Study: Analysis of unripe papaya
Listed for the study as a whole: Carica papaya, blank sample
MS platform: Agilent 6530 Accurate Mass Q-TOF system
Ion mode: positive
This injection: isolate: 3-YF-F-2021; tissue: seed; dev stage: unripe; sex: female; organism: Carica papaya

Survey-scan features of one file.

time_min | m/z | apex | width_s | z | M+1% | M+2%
6.73 | 128.950 | 1.4e3 | 4 | - | - | -
6.78 | 232.978 | 1.4e3 | 13 | - | - | -
6.79 | 152.039 | 1.4e3 | 2 | - | - | -
6.79 | 140.957 | 1.2e3 | 2 | - | - | -
6.81 | 139.963 | 1.3e3 | 4 | - | - | -
6.83 | 129.020 | 1.3e3 | 8 | - | - | -
6.84 | 128.951 | 1.3e3 | 25 | - | - | -
6.84 | 116.052 | 1.1e3 | 14 | - | - | -
6.87 | 232.979 | 1.2e3 | 3 | - | - | -
6.88 | 182.976 | 1.4e3 | 2 | - | - | -
6.90 | 153.032 | 1.4e3 | 73 | - | - | -
6.90 | 219.131 | 2.0e3 | 13 | - | - | -
6.92 | 185.064 | 1.2e3 | 11 | - | - | -
6.93 | 182.978 | 1.6e3 | 1 | - | - | -
6.94 | 129.020 | 1.3e3 | 8 | - | - | -
6.95 | 152.035 | 1.6e3 | 23 | - | - | -
6.96 | 68.982 | 1.2e3 | 9 | - | - | -
6.98 | 182.979 | 1.8e3 | 3 | - | - | -
6.99 | 232.975 | 1.2e3 | 2 | - | - | -
7.00 | 223.986 | 1.7e3 | 52 | - | - | -
7.00 | 142.960 | 1.2e3 | 19 | - | - | -
7.01 | 133.066 | 1.4e3 | 5 | - | - | -
7.01 | 182.973 | 1.5e3 | 4 | - | - | -
7.01 | 140.954 | 1.2e3 | 10 | - | - | -
7.03 | 158.000 | 2.1e3 | 53 | - | - | -
7.07 | 182.979 | 1.3e3 | 2 | - | - | -
7.09 | 128.024 | 1.8e3 | 21 | - | - | -
7.11 | 182.976 | 2.0e3 | 10 | - | - | -
7.15 | 223.988 | 1.4e3 | 3 | - | - | -
7.17 | 223.985 | 1.4e3 | 11 | - | - | -
7.23 | 129.021 | 1.7e3 | 14 | - | - | -
7.25 | 153.949 | 1.4e3 | 25 | - | - | -
7.30 | 175.975 | 1.1e3 | 11 | - | - | -
7.32 | 152.036 | 1.8e3 | 25 | - | - | -
7.32 | 232.978 | 1.3e3 | 28 | - | - | -
7.34 | 223.989 | 1.4e3 | 10 | - | - | -
7.35 | 139.964 | 1.2e3 | 9 | - | - | -
7.36 | 129.020 | 1.1e3 | 6 | - | - | -
7.37 | 182.980 | 1.7e3 | 3 | - | - | -
7.38 | 128.952 | 1.3e3 | 11 | - | - | -
7.39 | 133.067 | 1.5e3 | 15 | - | - | -
7.39 | 129.023 | 1.2e3 | 2 | - | - | -
7.40 | 153.032 | 1.4e3 | 41 | - | - | -
7.43 | 158.004 | 1.6e3 | 2 | - | - | -
7.45 | 130.967 | 1.7e3 | 7 | - | - | -
7.45 | 182.979 | 1.7e3 | 3 | - | - | -
7.46 | 182.981 | 1.8e3 | 3 | - | - | -
7.47 | 129.021 | 1.4e3 | 14 | - | - | -
7.47 | 128.950 | 1.5e3 | 13 | - | - | -
7.47 | 140.954 | 1.2e3 | 2 | - | - | -
7.53 | 175.975 | 1.5e3 | 13 | - | - | -
7.54 | 140.957 | 1.2e3 | 2 | - | - | -
7.55 | 116.053 | 1.3e3 | 14 | - | - | -
7.57 | 232.980 | 1.2e3 | 2 | - | - | -
7.57 | 158.000 | 1.9e3 | 32 | - | - | -
7.58 | 68.982 | 1.3e3 | 9 | - | - | -
7.61 | 182.977 | 1.8e3 | 5 | - | - | -
7.61 | 223.988 | 1.4e3 | 3 | - | - | -
7.66 | 128.024 | 1.6e3 | 15 | - | - | -
7.66 | 232.979 | 1.3e3 | 20 | - | - | -
7.68 | 140.956 | 1.2e3 | 4 | - | - | -
7.70 | 153.947 | 1.6e3 | 14 | - | - | -
7.73 | 175.973 | 1.2e3 | 4 | - | - | -
7.73 | 182.978 | 1.6e3 | 9 | - | - | -
7.75 | 130.964 | 1.7e3 | 23 | - | - | -
7.75 | 232.977 | 1.6e3 | 3 | - | - | -
7.77 | 129.021 | 1.5e3 | 6 | - | - | -
7.77 | 128.951 | 1.4e3 | 9 | - | - | -
7.77 | 149.043 | 1.2e3 | 12 | - | - | -
7.78 | 140.952 | 1.7e3 | 5 | - | - | -
7.80 | 140.955 | 1.3e3 | 6 | - | - | -
7.81 | 182.974 | 1.5e3 | 3 | - | - | -
7.83 | 152.035 | 1.6e3 | 13 | - | - | -
7.85 | 186.957 | 1.2e3 | 3 | - | - | -
7.86 | 133.065 | 1.4e3 | 24 | - | - | -
7.87 | 223.986 | 1.3e3 | 18 | - | - | -
7.88 | 185.062 | 1.2e3 | 3 | - | - | -
7.94 | 153.032 | 1.1e3 | 7 | - | - | -
7.95 | 128.024 | 1.5e3 | 30 | - | - | -
7.96 | 130.965 | 2.0e3 | 65 | - | - | -
7.97 | 182.976 | 1.8e3 | 16 | - | - | -
7.98 | 223.987 | 1.2e3 | 8 | - | - | -
7.99 | 153.948 | 1.6e3 | 34 | - | - | -
8.00 | 129.023 | 1.3e3 | 1 | - | - | -
8.03 | 129.020 | 1.2e3 | 9 | - | - | -
8.06 | 153.033 | 1.2e3 | 2 | - | - | -
8.06 | 158.000 | 1.8e3 | 16 | - | - | -
8.10 | 182.978 | 1.7e3 | 10 | - | - | -
8.15 | 182.975 | 1.5e3 | 4 | - | - | -
8.15 | 611.133 | 1.6e3 | 17 | 1 | 49 | -
8.17 | 66.019 | 1.4e3 | 9 | - | - | -
8.19 | 149.043 | 1.4e3 | 30 | - | - | -
8.20 | 203.136 | 2.1e3 | 12 | - | - | -
8.22 | 185.064 | 1.2e3 | 13 | - | - | -
8.25 | 152.035 | 1.5e3 | 36 | - | - | -
8.27 | 232.978 | 1.4e3 | 37 | - | - | -
8.27 | 140.954 | 1.2e3 | 2 | - | - | -
8.30 | 153.032 | 1.4e3 | 15 | - | - | -
8.30 | 158.000 | 2.1e3 | 19 | - | - | -
8.32 | 112.006 | 2.8e3 | 207 | - | - | -
8.32 | 149.046 | 1.2e3 | 2 | - | - | -
8.33 | 189.123 | 1.3e3 | 2 | - | - | -
8.35 | 233.149 | 1.2e3 | 5 | - | - | -
8.35 | 140.955 | 1.3e3 | 5 | - | - | -
8.36 | 264.131 | 1.5e3 | 16 | - | - | -
8.39 | 233.146 | 1.6e3 | 10 | - | - | -
8.39 | 153.032 | 1.4e3 | 15 | - | - | -
8.39 | 186.957 | 1.3e3 | 7 | - | - | -
8.43 | 128.951 | 1.6e3 | 31 | - | - | -
8.44 | 129.020 | 1.2e3 | 18 | - | - | -
8.45 | 182.978 | 1.8e3 | 9 | - | - | -
8.46 | 232.978 | 1.4e3 | 31 | - | - | -
8.50 | 185.063 | 1.2e3 | 15 | - | - | -
8.50 | 152.037 | 1.2e3 | 2 | - | - | -
8.51 | 153.948 | 1.5e3 | 27 | - | - | -
8.52 | 140.953 | 1.3e3 | 13 | - | - | -
8.53 | 182.981 | 1.7e3 | 3 | - | - | -
8.57 | 129.020 | 1.2e3 | 3 | - | - | -
8.58 | 152.038 | 1.1e3 | 1 | - | - | -
8.60 | 128.951 | 1.5e3 | 17 | - | - | -
8.61 | 223.987 | 1.7e3 | 37 | - | - | -
8.62 | 129.021 | 1.4e3 | 1 | - | - | -
8.63 | 152.037 | 1.6e3 | 2 | - | - | -
8.66 | 158.000 | 2.0e3 | 13 | - | - | -
8.66 | 175.975 | 1.4e3 | 20 | - | - | -
8.67 | 96.961 | 1.9e3 | 80 | - | - | -
8.68 | 152.034 | 1.4e3 | 13 | - | - | -
8.68 | 129.021 | 1.3e3 | 19 | - | - | -
8.69 | 186.956 | 1.1e3 | 9 | - | - | -
8.73 | 182.974 | 1.4e3 | 2 | - | - | -
8.74 | 140.954 | 1.3e3 | 16 | - | - | -
8.75 | 223.985 | 1.2e3 | 2 | - | - | -
8.78 | 153.032 | 1.5e3 | 13 | - | - | -
8.78 | 185.061 | 1.2e3 | 5 | - | - | -
8.79 | 182.978 | 2.0e3 | 6 | - | - | -
8.80 | 152.036 | 1.4e3 | 10 | - | - | -
8.81 | 149.043 | 1.3e3 | 21 | - | - | -
8.83 | 142.959 | 1.2e3 | 9 | - | - | -
8.88 | 182.976 | 1.7e3 | 3 | - | - | -
8.88 | 153.030 | 1.1e3 | 2 | - | - | -
8.90 | 182.980 | 1.8e3 | 7 | - | - | -
8.91 | 128.951 | 1.3e3 | 14 | - | - | -
8.91 | 96.961 | 1.4e3 | 13 | - | - | -
8.92 | 348.125 | 3.4e3 | 4 | - | - | -
8.92 | 152.038 | 1.5e3 | 4 | - | - | -
8.92 | 128.026 | 1.2e3 | 1 | - | - | -
8.94 | 232.977 | 1.4e3 | 2 | - | - | -
8.96 | 352.082 | 2.0e3 | 3 | - | - | -
8.97 | 128.026 | 1.3e3 | 4 | - | - | -
8.98 | 354.059 | 1.6e3 | 17 | - | - | -
8.99 | 450.022 | 1.6e3 | 2 | - | - | -
8.99 | 449.005 | 1.9e3 | 5 | - | - | -
9.00 | 354.062 | 1.4e3 | 5 | - | - | -
9.00 | 772.992 | 1.8e3 | 19 | - | - | -
9.00 | 135.024 | 1.4e3 | 11 | - | - | -
9.00 | 231.042 | 1.3e3 | 15 | - | - | -
9.01 | 489.026 | 3.2e3 | 27 | - | - | -
9.01 | 450.017 | 1.8e3 | 7 | 1 | 37 | -
9.01 | 171.047 | 1.3e3 | 3 | - | - | -
9.02 | 411.056 | 1.6e3 | 16 | - | - | -
9.02 | 890.046 | 1.4e3 | 15 | - | - | -
9.02 | 522.016 | 1.3e3 | 8 | 1 | 49 | -
9.03 | 435.024 | 1.6e3 | 25 | - | - | -
9.03 | 860.093 | 2.5e3 | 20 | - | - | -
9.03 | 143.005 | 1.3e3 | 4 | - | - | -
9.04 | 475.047 | 3.0e3 | 28 | 1 | 30 | -
9.04 | 874.073 | 2.0e3 | 19 | - | - | -
9.04 | 384.015 | 2.3e3 | 27 | - | - | -
9.05 | 506.039 | 3.1e3 | 27 | - | - | -
9.05 | 763.112 | 2.5e3 | 15 | - | - | -
9.05 | 861.092 | 1.2e3 | 13 | - | - | -
9.05 | 859.097 | 2.7e3 | 18 | - | - | -
9.05 | 777.090 | 1.4e3 | 17 | - | - | -
9.06 | 492.064 | 2.3e3 | 23 | - | - | -
9.06 | 116.052 | 1.6e3 | 20 | - | - | -
9.06 | 117.056 | 1.4e3 | 17 | - | - | -
9.06 | 387.997 | 1.2e3 | 17 | - | - | -
9.07 | 504.999 | 3.2e3 | 29 | - | - | -
9.07 | 352.078 | 3.1e3 | 26 | 1 | 25 | -
9.07 | 762.116 | 2.7e3 | 18 | - | - | -
9.08 | 145.047 | 1.8e3 | 18 | - | - | -
9.08 | 491.065 | 2.8e3 | 30 | - | - | -
9.12 | 463.972 | 3.2e3 | 30 | - | - | -
9.12 | 143.005 | 1.6e3 | 5 | - | - | -
9.14 | 368.053 | 1.4e3 | 37 | - | - | -
9.14 | 133.065 | 1.3e3 | 11 | - | - | -
9.14 | 522.014 | 1.2e3 | 15 | - | - | -
9.15 | 329.112 | 1.4e3 | 17 | - | - | -
9.15 | 182.982 | 1.2e3 | 3 | - | - | -
9.16 | 465.974 | 1.2e3 | 10 | - | - | -
9.18 | 450.019 | 1.6e3 | 11 | - | - | -
9.18 | 152.048 | 2.3e3 | 24 | - | - | -
9.18 | 149.043 | 1.2e3 | 10 | - | - | -
9.23 | 143.005 | 1.4e3 | 4 | - | - | -
9.23 | 449.010 | 1.3e3 | 1 | - | - | -
9.24 | 329.111 | 1.3e3 | 8 | - | - | -
9.27 | 449.005 | 1.5e3 | 6 | - | - | -
9.29 | 261.143 | 1.2e3 | 3 | - | - | -
9.30 | 435.019 | 1.3e3 | 3 | - | - | -
9.32 | 153.948 | 1.4e3 | 18 | - | - | -
